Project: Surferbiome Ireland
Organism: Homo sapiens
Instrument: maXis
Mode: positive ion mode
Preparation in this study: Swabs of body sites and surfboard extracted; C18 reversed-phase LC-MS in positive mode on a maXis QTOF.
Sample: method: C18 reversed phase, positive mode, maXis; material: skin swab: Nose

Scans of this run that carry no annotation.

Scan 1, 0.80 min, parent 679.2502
[
(365.1368,100.0)
(337.1049,47.1)
(366.1383,25.4)
(338.1132,11.6)
(367.1432,5.5)
(308.2830,4.4)
(163.0817,4.4)
(472.0764,4.1)
(244.1016,3.8)
(339.1428,3.8)
]

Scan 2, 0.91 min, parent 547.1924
[
(337.1050,100.0)
(338.1110,29.7)
(233.0789,17.9)
(234.0790,6.1)
(337.7857,4.4)
(338.1651,4.4)
(266.9129,4.2)
(429.1408,4.2)
(339.1153,4.1)
(137.0551,3.6)
]

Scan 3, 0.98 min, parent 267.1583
[
(267.1570,100.0)
(86.0947,65.8)
(132.1014,46.5)
(209.1171,34.2)
(121.1026,28.0)
(139.1131,26.8)
(127.0764,26.3)
(116.0057,25.1)
(189.1292,25.1)
(100.0817,24.7)
]

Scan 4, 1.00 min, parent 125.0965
[
(107.0878,100.0)
(84.9622,69.4)
(107.0457,62.2)
(108.0910,61.2)
(88.9305,60.2)
(98.0656,57.2)
(97.0642,54.1)
(107.9691,45.9)
(113.9637,36.7)
]

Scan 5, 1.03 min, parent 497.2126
[
(337.1065,100.0)
(338.1065,26.7)
(339.1230,13.0)
(365.1351,12.6)
(137.0577,11.6)
(365.0654,9.7)
(217.1406,8.4)
(228.1018,8.4)
(185.1048,7.4)
(233.0793,7.2)
]

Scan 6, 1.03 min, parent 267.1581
[
(267.1566,100.0)
(132.1008,67.5)
(105.0376,47.0)
(209.1180,46.4)
(169.0086,43.7)
(146.0457,43.0)
(251.2001,42.4)
(197.1232,41.1)
(173.0588,39.7)
(209.0824,39.1)
]

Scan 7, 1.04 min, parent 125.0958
[
(108.0433,100.0)
(125.0938,95.2)
(107.0834,51.7)
(108.0888,46.9)
(84.9933,32.6)
(106.9921,28.6)
(105.8785,4.1)
]

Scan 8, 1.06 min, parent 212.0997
[
(149.0591,100.0)
(105.0332,36.7)
(150.0634,12.5)
(106.0350,8.2)
(153.0523,5.6)
(153.0923,4.6)
(165.0497,4.6)
(151.0412,4.4)
(89.0579,3.7)
(167.1103,3.7)
]

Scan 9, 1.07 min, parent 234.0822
[
(234.0796,100.0)
(189.0908,59.4)
(111.0833,56.1)
(215.0134,54.5)
(202.9908,53.7)
(182.0801,52.0)
(114.0718,49.6)
(169.0189,49.6)
(96.9701,48.8)
(193.9350,44.7)
]

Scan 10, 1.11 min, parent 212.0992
[
(149.0603,100.0)
(105.0328,51.4)
(150.0631,16.2)
(195.1244,12.8)
(125.0581,12.2)
(106.0372,7.7)
(137.0015,7.6)
(93.0313,7.0)
(152.0396,6.9)
(105.0579,6.7)
]

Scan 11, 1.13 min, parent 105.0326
[
(105.0334,100.0)
(100.9865,15.6)
(90.0172,13.5)
]

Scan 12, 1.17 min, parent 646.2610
[
(337.1020,100.0)
(149.0599,93.1)
(315.1234,33.1)
(105.0315,30.2)
(316.1295,27.2)
(332.1502,24.0)
(87.0602,18.1)
(317.1254,14.2)
(390.9402,14.0)
(217.0909,13.5)
]

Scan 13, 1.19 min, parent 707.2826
[
(365.1349,100.0)
(205.0894,16.7)
(203.0534,16.3)
(365.1704,15.9)
(145.0195,14.8)
(163.0767,14.5)
(209.0079,14.5)
(247.9523,13.4)
(349.1694,13.2)
(322.0023,11.7)
]

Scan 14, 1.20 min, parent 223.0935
[
(121.1026,100.0)
(90.0532,85.2)
(213.0449,71.6)
(163.0361,67.1)
(207.0813,67.1)
(143.9897,65.9)
(166.0910,61.4)
(205.1293,59.1)
(85.0649,55.7)
(123.0794,53.4)
]

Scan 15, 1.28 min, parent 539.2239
[
(337.1060,100.0)
(225.1109,36.7)
(185.0833,29.9)
(365.1408,28.2)
(430.2043,27.3)
(255.0260,25.2)
(267.1010,25.2)
(245.0346,24.4)
(119.0333,23.9)
(244.0457,23.9)
]

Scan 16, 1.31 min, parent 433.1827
[
(233.0780,100.0)
(118.0868,53.6)
(225.1065,30.0)
(431.2560,27.0)
(234.0811,25.9)
(179.0059,25.1)
(284.0909,24.3)
(223.0920,23.6)
(367.1307,22.8)
(153.0512,20.9)
]

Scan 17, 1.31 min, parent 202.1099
[
(159.9684,100.0)
(188.0099,61.1)
(185.0399,57.3)
(141.9573,51.9)
(91.0556,49.6)
(167.0760,46.6)
(121.1047,45.8)
(107.0827,45.0)
(125.0609,44.3)
(143.9991,43.5)
]

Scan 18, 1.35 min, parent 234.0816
[
(234.0821,100.0)
(217.1161,42.5)
(171.1370,38.4)
(200.1096,35.3)
(181.0891,29.9)
(207.0324,25.8)
(199.0923,25.3)
(215.0850,24.0)
(217.0991,22.2)
(215.0524,21.3)
]

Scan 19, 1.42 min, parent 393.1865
[
(233.0785,100.0)
(183.0956,58.5)
(234.0811,51.4)
(194.0875,46.4)
(207.1356,38.1)
(249.9470,36.5)
(377.3708,31.5)
(337.1010,30.4)
(187.0655,29.8)
(377.3420,29.8)
]

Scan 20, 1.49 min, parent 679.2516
[
(365.1364,100.0)
(337.1049,80.9)
(366.1410,33.7)
(338.1043,26.1)
(339.1084,6.9)
(505.0289,5.6)
(310.6680,3.9)
(150.0585,3.8)
(221.2344,3.6)
(265.1429,3.6)
]

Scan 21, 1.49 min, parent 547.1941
[
(337.1045,100.0)
(338.1065,23.0)
(233.0763,21.9)
(339.1166,8.4)
(179.1364,3.8)
(234.0813,3.8)
(160.9917,3.8)
(225.1187,3.6)
(227.0824,3.6)
(217.0805,3.4)
]

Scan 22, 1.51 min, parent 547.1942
[
(337.1049,100.0)
(338.1078,20.5)
(233.0770,15.4)
(268.1747,4.3)
(209.0181,3.5)
(301.0904,3.4)
(143.1060,3.3)
(212.2245,3.3)
(334.2080,3.3)
(151.1758,3.1)
]

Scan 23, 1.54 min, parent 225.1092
[
(225.1105,100.0)
(207.1344,71.8)
(207.1096,46.3)
(199.0536,42.6)
(105.0326,38.3)
(207.0639,37.2)
(87.0453,36.2)
(107.0889,35.6)
(141.9562,31.9)
(223.0979,31.4)
]

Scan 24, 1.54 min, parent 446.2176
[
(132.1008,100.0)
(233.0740,80.3)
(150.0632,69.7)
(337.1123,56.3)
(315.1206,53.5)
(276.9960,51.4)
(133.1024,48.6)
(276.0506,45.8)
(253.0646,45.1)
(283.1703,45.1)
]

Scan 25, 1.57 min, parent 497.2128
[
(337.1051,100.0)
(338.1082,23.6)
(339.1157,14.3)
(178.9981,10.2)
(133.0680,9.7)
(123.0485,9.6)
(150.0780,9.4)
(149.0588,9.0)
(167.1070,9.0)
(294.9138,8.7)
]

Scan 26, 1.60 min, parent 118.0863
[
(118.0868,100.0)
(113.9657,13.4)
]

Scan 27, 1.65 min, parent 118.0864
[
(118.0862,100.0)
(99.9465,3.7)
]

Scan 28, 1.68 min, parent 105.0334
[
(105.0338,100.0)
(97.9750,17.7)
]

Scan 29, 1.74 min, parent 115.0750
[
(115.0736,100.0)
(97.0680,36.5)
(84.0759,35.9)
(98.0242,18.8)
]

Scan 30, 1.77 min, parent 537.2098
[
(337.1051,100.0)
(338.1100,19.5)
(223.0892,15.9)
(225.1094,15.9)
(365.1364,13.4)
(251.1364,9.4)
(463.7862,8.9)
(243.1027,8.2)
(232.1276,7.6)
(155.0671,7.3)
]

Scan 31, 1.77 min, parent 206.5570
[
(105.0312,100.0)
(171.0984,50.3)
(195.0247,50.3)
(198.0147,50.3)
(120.0592,47.5)
(169.0863,43.3)
(176.0476,36.9)
(153.0882,36.2)
(175.0863,36.2)
(150.0950,35.4)
]

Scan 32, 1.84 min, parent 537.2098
[
(337.1043,100.0)
(338.1093,37.6)
(225.1088,35.1)
(337.1603,12.1)
(190.1448,9.1)
(253.0490,8.9)
(119.0442,8.7)
(247.0860,8.5)
(267.1600,8.1)
(230.0998,7.9)
]

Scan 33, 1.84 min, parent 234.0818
[
(234.0848,100.0)
(199.0959,54.1)
(215.1448,49.6)
(143.1084,46.7)
(139.0756,46.0)
(167.0735,46.0)
(107.0828,44.5)
(120.9823,43.7)
(162.0932,43.7)
(183.1386,43.7)
]

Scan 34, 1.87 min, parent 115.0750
[
(115.0736,100.0)
(97.0658,35.4)
(87.0435,24.1)
(74.9715,20.1)
(97.9573,17.7)
]

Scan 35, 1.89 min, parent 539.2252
[
(337.1055,100.0)
(338.1132,39.8)
(225.1075,27.0)
(339.1089,14.3)
(149.0579,11.6)
(185.0806,10.0)
(288.1158,7.8)
(208.9850,7.7)
(224.0998,7.6)
(365.1324,7.6)
]

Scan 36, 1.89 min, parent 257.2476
[
(257.2504,100.0)
(239.1431,68.8)
(239.1310,54.3)
(239.1266,44.7)
(103.0721,44.2)
(163.1147,41.8)
(105.0132,34.6)
(165.0881,34.1)
(164.1428,33.6)
(183.1037,33.6)
]

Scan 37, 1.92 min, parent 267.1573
[
(267.1595,100.0)
(209.1039,33.6)
(159.0629,29.7)
(215.1738,28.1)
(103.0526,27.7)
(95.0846,26.6)
(221.0865,26.2)
(133.0840,23.8)
(215.1330,23.8)
(230.2626,23.8)
]

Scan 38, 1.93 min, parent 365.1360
[
(365.1349,100.0)
(282.0776,5.1)
(172.1161,4.9)
(167.0673,4.8)
(128.8596,4.6)
(103.0042,4.4)
(269.1455,4.4)
(185.0775,4.3)
(117.0916,4.2)
(207.0554,4.2)
]

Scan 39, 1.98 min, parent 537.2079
[
(337.1031,100.0)
(338.1095,31.9)
(223.0950,19.1)
(188.1272,9.4)
(225.1102,8.1)
(224.0967,7.2)
(115.1103,6.5)
(339.1045,6.5)
(164.9630,6.0)
(368.2057,5.3)
]

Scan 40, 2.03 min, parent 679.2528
[
(365.1357,100.0)
(337.1053,65.3)
(366.1390,29.4)
(338.1082,11.7)
(383.1309,5.8)
(367.1401,5.0)
(207.8256,4.8)
(207.0783,4.6)
(96.0524,4.3)
(365.2149,4.3)
]

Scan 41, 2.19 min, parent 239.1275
[
(163.0745,100.0)
(239.1307,80.9)
(105.0315,49.3)
(164.0757,44.7)
(223.2067,34.4)
(84.0941,33.0)
(170.1165,32.6)
(163.1132,32.1)
(203.0702,31.2)
(139.0755,30.7)
]

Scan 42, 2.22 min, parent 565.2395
[
(251.1252,100.0)
(337.1042,34.8)
(253.1019,24.1)
(338.1055,22.2)
(365.1319,20.9)
(252.1289,18.0)
(185.0814,14.9)
(251.1675,14.5)
(139.0757,11.7)
(216.1431,10.5)
]

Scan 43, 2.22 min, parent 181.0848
[
(181.0862,100.0)
(121.0982,66.1)
(135.0843,54.2)
(157.0537,46.3)
(162.0148,45.8)
(172.0615,45.2)
(125.0566,42.9)
(159.9674,41.2)
(121.0676,36.7)
(159.8888,36.2)
]

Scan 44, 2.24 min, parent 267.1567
[
(267.1562,100.0)
(209.1151,32.7)
(152.0471,31.0)
(231.1544,24.2)
(251.1724,24.2)
(236.0600,23.9)
(249.1533,23.6)
(151.0805,23.2)
(124.0826,22.2)
(232.0609,21.2)
]

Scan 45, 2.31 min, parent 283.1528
[
(283.1513,100.0)
(267.1618,37.8)
(159.0201,28.1)
(101.0224,27.7)
(123.0774,26.5)
(184.1027,26.5)
(207.0986,26.5)
(184.0514,25.6)
(93.0677,25.2)
(281.1389,25.2)
]

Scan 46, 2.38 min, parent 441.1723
[
(441.1713,100.0)
(233.0800,78.6)
(241.1424,58.1)
(221.9919,35.5)
(397.1392,32.7)
(251.1237,29.8)
(189.1305,28.2)
(332.1180,28.2)
(360.1185,27.8)
(403.6903,27.8)
]

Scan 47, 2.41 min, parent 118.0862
[
(118.0865,100.0)
(114.8567,17.9)
]

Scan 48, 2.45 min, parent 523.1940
[
(337.1046,100.0)
(338.1094,13.5)
(199.0948,10.2)
(283.1497,9.9)
(145.0488,9.4)
(339.1072,8.7)
(323.1518,8.0)
(311.1466,7.5)
(279.1193,7.4)
(267.1177,7.1)
]

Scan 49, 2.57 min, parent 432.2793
[
(415.2574,100.0)
(432.2819,73.5)
(133.0844,51.6)
(416.2595,44.5)
(151.0365,38.5)
(235.0973,36.7)
(118.0865,36.4)
(153.0512,36.4)
(175.1020,27.2)
(412.2444,26.9)
]

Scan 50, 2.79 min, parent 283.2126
[
(283.2133,100.0)
(112.0865,64.7)
(265.1472,11.3)
(172.1355,5.8)
(247.1330,5.5)
(121.1038,4.9)
(225.1100,4.9)
(267.1624,4.9)
(155.1016,4.8)
(113.0901,4.1)
]

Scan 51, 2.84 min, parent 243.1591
[
(207.1016,100.0)
(225.1092,87.1)
(123.0788,74.1)
(143.1053,72.6)
(209.1554,68.4)
(101.0566,65.8)
(127.1078,60.1)
(133.1024,55.4)
(208.1057,48.7)
(119.0875,47.1)
]

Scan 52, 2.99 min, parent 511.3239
[
(267.1574,100.0)
(181.0507,18.6)
(268.1600,15.3)
(343.1021,5.2)
(269.1614,4.2)
(199.0625,3.3)
(325.0961,2.4)
(273.1129,2.4)
(137.0600,2.2)
]

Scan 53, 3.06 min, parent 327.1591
[
(125.0952,100.0)
(325.1556,100.0)
(177.1156,98.3)
(295.1265,97.5)
(133.0642,96.5)
(183.1061,85.5)
(327.1623,82.0)
(205.0549,77.0)
(311.1281,76.0)
(292.1570,72.7)
]

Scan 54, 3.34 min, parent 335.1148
[
(230.0698,100.0)
(149.0591,63.4)
(105.0345,38.8)
(285.0596,37.7)
(207.0537,28.0)
(150.0626,27.7)
(95.0497,21.0)
(160.9943,15.9)
(268.0573,13.2)
(294.2176,12.5)
]

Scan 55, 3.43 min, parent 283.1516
[
(283.1498,100.0)
(249.1479,46.3)
(265.1434,37.0)
(117.0722,31.9)
(265.1860,28.1)
(275.0938,28.1)
(150.0949,27.4)
(195.1551,25.9)
(225.1842,25.9)
(136.0819,25.6)
]

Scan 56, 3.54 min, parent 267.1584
[
(267.1569,100.0)
(249.1503,31.5)
(209.1169,24.3)
(209.1561,21.0)
(142.0876,18.9)
(149.0689,17.9)
(166.1266,17.7)
(131.0531,17.4)
(173.1372,17.2)
(121.1067,16.2)
]

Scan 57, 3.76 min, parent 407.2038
[
(407.2038,100.0)
(251.1261,39.8)
(405.2272,23.7)
(293.1367,20.5)
(177.1101,17.8)
(353.1944,16.4)
(237.1593,15.2)
(233.0770,14.1)
(245.1348,13.6)
(405.1872,13.6)
]

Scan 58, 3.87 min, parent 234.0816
[
(234.0814,100.0)
(183.0657,35.6)
(169.0369,30.8)
(133.1045,28.9)
(173.0953,24.1)
(111.0790,23.3)
(187.1005,23.3)
(158.1015,21.7)
(210.1674,21.7)
(179.1122,19.8)
]

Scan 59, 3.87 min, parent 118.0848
[
(118.0860,100.0)
(112.8880,30.1)
(111.1523,18.1)
(114.0951,8.4)
]

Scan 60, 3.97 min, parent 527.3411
[
(527.3406,100.0)
(525.2163,36.3)
(112.0873,32.5)
(133.0889,25.0)
(177.1102,24.6)
(227.1332,23.6)
(525.3088,22.0)
(207.1355,20.8)
(180.0714,19.4)
(155.1214,18.8)
]

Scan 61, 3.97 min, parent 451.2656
[
(451.2665,100.0)
(449.2485,82.6)
(213.1125,57.3)
(431.2260,42.0)
(449.2092,25.5)
(393.2310,24.1)
(183.0982,22.7)
(336.1876,22.0)
(275.1481,21.6)
(245.1351,21.0)
]

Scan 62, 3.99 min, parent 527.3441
[
(527.3422,100.0)
(112.0883,21.8)
(525.2276,10.7)
(261.1092,8.0)
(493.3395,7.3)
(267.1014,6.8)
(416.2594,6.8)
(292.0293,6.1)
(225.1424,5.8)
(306.1437,5.8)
]

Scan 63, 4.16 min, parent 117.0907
[
(117.0887,100.0)
(101.0584,37.0)
(100.0816,32.6)
]

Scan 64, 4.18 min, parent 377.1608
[
(258.1021,100.0)
(149.0636,64.5)
(262.1171,62.7)
(313.0934,46.1)
(177.0617,41.4)
(213.1258,40.8)
(263.0816,40.8)
(375.2027,40.8)
(155.1090,40.2)
(361.2081,39.6)
]

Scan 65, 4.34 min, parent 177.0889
[
(119.0508,100.0)
(118.0141,96.8)
(81.0310,92.0)
(127.1124,90.5)
(115.9758,76.2)
(159.1383,74.6)
(118.0841,69.8)
(141.0873,31.7)
]

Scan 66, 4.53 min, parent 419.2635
[
(401.2537,100.0)
(417.2231,38.3)
(383.2375,34.0)
(231.1642,31.6)
(245.1390,31.3)
(360.2072,28.6)
(402.2634,28.3)
(241.1460,25.5)
(369.2209,24.9)
(401.2057,24.6)
]

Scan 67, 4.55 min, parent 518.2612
[
(441.2079,100.0)
(201.1213,98.3)
(183.1116,93.4)
(442.2211,90.0)
(95.0492,89.5)
(117.0688,78.5)
(99.0464,63.5)
(481.2811,62.5)
(143.0874,60.8)
(381.1913,60.2)
]

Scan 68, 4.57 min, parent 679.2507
[
(365.1355,100.0)
(337.1046,48.3)
(366.1403,23.8)
(353.2279,17.0)
(677.3932,14.0)
(351.2153,13.9)
(349.1985,11.9)
(338.1106,11.7)
(193.0845,10.5)
(367.1442,10.2)
]

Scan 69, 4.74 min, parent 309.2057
[
(275.2002,100.0)
(127.1147,60.4)
(309.2025,54.7)
(272.1743,41.3)
(193.1225,36.9)
(80.0516,36.5)
(137.1346,34.2)
(163.1073,33.3)
(181.1295,32.0)
(119.0834,31.6)
]

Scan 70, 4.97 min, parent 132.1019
[
(132.1029,100.0)
(86.0948,88.6)
(87.1010,8.9)
]

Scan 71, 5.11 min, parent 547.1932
[
(337.1038,100.0)
(338.1114,31.6)
(233.0797,16.6)
(99.0464,11.2)
(545.3445,11.2)
(428.2689,10.2)
(335.2234,9.9)
(371.2458,9.7)
(385.2181,8.9)
(511.3123,8.7)
]

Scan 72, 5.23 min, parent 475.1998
[
(163.0749,100.0)
(149.0227,98.1)
(473.2525,61.4)
(105.0344,56.1)
(475.1997,54.5)
(193.0840,54.2)
(237.0717,45.1)
(221.1210,35.7)
(164.0778,33.9)
(132.1035,32.9)
]

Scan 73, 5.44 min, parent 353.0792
[
(353.0798,100.0)
(291.0521,35.6)
(135.1194,34.6)
(137.0576,33.6)
(149.0587,33.2)
(163.1275,33.2)
(213.1523,31.7)
(150.0853,31.2)
(293.2131,31.2)
(105.0744,30.8)
]

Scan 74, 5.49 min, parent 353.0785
[
(353.0792,100.0)
(175.1334,31.0)
(351.2104,30.3)
(267.1598,23.6)
(275.2024,22.7)
(167.0991,22.4)
(335.1786,22.0)
(334.2403,21.7)
(319.1937,20.8)
(95.0864,20.4)
]

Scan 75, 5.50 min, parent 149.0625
[
(149.0616,100.0)
(105.0342,33.5)
(106.0361,3.5)
]

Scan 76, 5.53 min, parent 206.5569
[
(105.0335,100.0)
(195.0458,46.6)
(204.0556,29.5)
(160.9872,24.2)
(191.2399,22.7)
(179.0016,20.7)
(197.0147,19.1)
(154.9828,18.1)
(194.9829,17.1)
(189.0772,16.9)
]

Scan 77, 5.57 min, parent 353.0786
[
(147.1145,100.0)
(353.0793,97.0)
(351.2149,70.4)
(211.1430,68.9)
(351.2639,58.5)
(221.0838,57.8)
(263.2430,55.6)
(351.3393,55.6)
(227.1185,54.1)
(325.0882,52.6)
]

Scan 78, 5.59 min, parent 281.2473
[
(113.1017,100.0)
(263.2410,97.8)
(263.1368,95.7)
(96.0504,93.5)
(137.0949,84.8)
(189.1627,84.8)
(245.2263,79.4)
(262.2347,73.9)
(109.1020,71.7)
(115.0400,71.7)
]

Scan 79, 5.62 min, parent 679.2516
[
(365.1356,100.0)
(337.1049,65.1)
(366.1380,27.3)
(338.1086,9.2)
(367.1355,5.2)
(355.2778,4.9)
(677.4219,4.9)
(493.2645,4.8)
(676.3717,4.3)
(367.2459,4.2)
]

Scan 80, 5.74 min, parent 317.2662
[
(149.0604,100.0)
(150.0622,59.9)
(105.0321,10.8)
(141.1257,9.1)
(279.2278,8.8)
(151.0655,6.2)
(261.2206,4.8)
(106.0350,4.3)
(123.1204,4.2)
(281.2520,3.9)
]

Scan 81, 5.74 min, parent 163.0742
[
(163.0757,100.0)
(105.0358,46.8)
(105.0682,28.0)
(143.9967,26.0)
(106.0353,25.6)
(149.8223,25.6)
(119.0505,24.4)
(91.0519,21.6)
(135.0473,20.4)
(120.0526,14.4)
]

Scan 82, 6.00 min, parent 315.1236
[
(149.0606,100.0)
(105.0334,16.1)
(150.0620,12.7)
(279.2315,5.3)
(313.1802,3.4)
(95.0874,3.3)
(313.2307,2.4)
(106.0376,2.4)
]

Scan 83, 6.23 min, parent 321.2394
[
(321.2415,100.0)
(303.2267,13.4)
(97.1019,12.7)
(263.2357,12.0)
(193.1496,11.6)
(281.2497,9.9)
(318.1266,9.4)
(151.0984,8.9)
(119.0847,8.7)
(148.1214,8.3)
]

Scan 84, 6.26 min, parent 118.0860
[
(118.0875,100.0)
(100.9008,13.2)
(113.8598,8.8)
(80.6717,1.6)
]

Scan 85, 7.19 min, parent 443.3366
[
(443.3368,100.0)
(427.3512,10.4)
(441.3207,7.5)
(441.3870,5.2)
(163.1474,5.0)
(233.0847,5.0)
(315.0968,4.7)
(243.2096,4.4)
(397.3058,4.0)
(111.1190,3.8)
]

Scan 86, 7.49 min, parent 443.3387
[
(443.3361,100.0)
(441.3199,13.0)
(427.3503,12.8)
(423.3141,7.8)
(399.3293,6.5)
(425.3841,6.4)
(121.0983,6.3)
(193.1597,5.7)
(304.2168,5.6)
(426.3159,5.5)
]

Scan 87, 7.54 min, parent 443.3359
[
(443.3340,100.0)
(423.3317,19.4)
(441.3301,15.3)
(424.3315,11.1)
(109.1021,10.5)
(427.3482,10.3)
(391.3452,9.5)
(389.1602,8.9)
(173.1365,8.6)
(208.1007,8.0)
]

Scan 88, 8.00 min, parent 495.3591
[
(133.0925,100.0)
(437.3376,100.0)
(433.3412,74.3)
(445.3597,73.3)
(395.2244,72.3)
(187.1443,68.3)
(399.3529,64.4)
(431.3513,63.3)
(137.1274,62.4)
(152.0790,62.4)
]

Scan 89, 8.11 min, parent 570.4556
[
(570.4555,100.0)
(553.4337,34.7)
(89.0567,22.5)
(568.4788,22.5)
(177.1113,17.2)
(554.4294,15.9)
(241.2185,15.2)
(133.0860,14.9)
(140.0688,14.2)
(551.4539,13.2)
]

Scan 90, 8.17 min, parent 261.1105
[
(261.1108,100.0)
(218.1466,10.4)
(243.1243,7.7)
(245.2299,7.5)
(210.1532,6.9)
(207.1384,6.2)
(257.9644,3.0)
(202.8182,2.8)
(218.8253,1.5)
(93.0640,1.0)
]

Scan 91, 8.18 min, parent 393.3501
[
(393.3501,100.0)
(377.3269,63.2)
(133.1009,44.4)
(157.1024,44.4)
(195.1263,44.0)
(89.0580,41.5)
(337.1031,39.7)
(185.1445,38.9)
(149.1321,37.2)
(281.2303,35.5)
]

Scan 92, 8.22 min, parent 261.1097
[
(261.1092,100.0)
(203.1154,14.3)
(151.1927,12.2)
(246.1305,12.2)
(191.0942,11.5)
(217.0380,10.0)
(116.9710,9.8)
(181.1184,9.2)
(107.0847,9.0)
(227.1630,8.8)
]

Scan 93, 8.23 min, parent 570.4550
[
(570.4544,100.0)
(553.4275,34.4)
(89.0598,24.5)
(133.0839,24.2)
(554.4330,20.3)
(125.1342,18.3)
(313.2693,14.5)
(149.1368,13.5)
(297.1776,13.5)
(235.2114,11.9)
]

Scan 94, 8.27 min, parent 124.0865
[
(124.0880,100.0)
(96.0836,8.1)
]

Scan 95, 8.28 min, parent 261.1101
[
(261.1130,100.0)
(134.8511,29.2)
(205.1379,29.2)
(80.1013,28.8)
(208.1382,28.8)
(97.0603,26.5)
(243.1214,26.5)
(183.0903,25.1)
(207.1385,20.5)
(227.1574,20.5)
]

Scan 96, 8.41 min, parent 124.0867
[
(124.0865,100.0)
(123.0902,17.0)
(124.0382,10.4)
(123.1166,4.3)
]

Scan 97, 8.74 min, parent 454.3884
[
(415.3533,100.0)
(454.3929,86.9)
(436.3822,82.5)
(137.0925,77.4)
(155.1042,70.1)
(437.3617,59.1)
(163.0791,54.7)
(271.0567,54.0)
(195.1452,52.5)
(151.1489,51.1)
]

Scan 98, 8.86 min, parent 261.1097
[
(261.1097,100.0)
(177.1464,14.6)
(207.1309,13.4)
(227.1631,12.3)
(221.0805,12.0)
(151.0950,11.3)
(218.1289,11.1)
(242.8515,10.9)
(203.0532,10.4)
(146.0386,9.3)
]

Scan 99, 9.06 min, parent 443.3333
[
(443.3372,100.0)
(441.3778,14.1)
(192.1979,8.7)
(179.0667,8.1)
(283.1806,8.0)
(273.2704,7.8)
(389.1710,7.0)
(175.1336,6.9)
(308.3355,6.8)
(143.0728,6.6)
]

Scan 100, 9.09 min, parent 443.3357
[
(443.3371,100.0)
(315.0918,11.4)
(233.0778,10.8)
(288.1433,8.7)
(333.0975,8.3)
(160.1305,8.2)
(99.0879,7.8)
(165.1192,7.8)
(95.0848,7.7)
(121.1006,7.7)
]

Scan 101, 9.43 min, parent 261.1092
[
(261.1117,100.0)
(207.1349,23.3)
(204.1078,11.9)
(150.0628,11.2)
(177.1221,11.0)
(225.1537,10.6)
(177.0507,10.0)
(203.0442,10.0)
(165.0826,9.6)
(176.0681,9.6)
]

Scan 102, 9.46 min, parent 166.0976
[
(166.0990,100.0)
(124.0845,42.7)
(148.0846,15.5)
(125.0842,13.1)
(126.0899,8.9)
(149.0711,8.6)
(108.0598,8.3)
(102.0379,7.9)
(123.0967,7.3)
(125.0663,7.2)
]

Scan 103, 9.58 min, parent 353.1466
[
(351.2824,100.0)
(353.1458,90.3)
(226.9973,47.8)
(351.1834,47.8)
(334.3727,44.4)
(333.2623,38.6)
(219.0762,35.3)
(188.1715,34.8)
(220.1044,30.4)
(218.8497,29.0)
]

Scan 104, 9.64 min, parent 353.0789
[
(351.2108,100.0)
(353.0774,60.0)
(216.9193,29.4)
(351.1765,23.4)
(151.0946,22.9)
(335.2767,21.1)
(266.2831,19.0)
(89.0691,18.4)
(279.1570,18.1)
(265.8875,17.5)
]

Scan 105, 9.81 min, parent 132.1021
[
(132.1038,100.0)
(86.0954,57.1)
(110.0426,22.4)
(86.1132,16.8)
(88.0965,12.9)
(77.9982,1.4)
]

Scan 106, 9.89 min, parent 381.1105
[
(381.1148,100.0)
(88.0480,44.0)
(205.0641,42.3)
(254.0402,41.7)
(170.0754,41.1)
(339.1508,39.3)
(133.0889,38.1)
(258.2395,38.1)
(167.1073,36.3)
(229.0792,33.9)
]

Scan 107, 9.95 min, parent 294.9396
[
(226.9527,100.0)
(158.9645,74.0)
(90.9751,70.9)
(79.8808,20.2)
(148.0804,20.2)
(187.1225,17.5)
(212.1174,17.5)
(78.0210,17.2)
(197.1178,17.2)
(153.1289,16.6)
]

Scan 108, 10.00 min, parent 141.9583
[
(141.9568,100.0)
(97.9669,54.7)
(124.0180,42.4)
(106.9467,37.4)
(124.9762,35.0)
(115.9668,34.5)
(82.0250,33.5)
(89.9397,33.5)
(106.1158,32.5)
(118.9636,32.5)
]
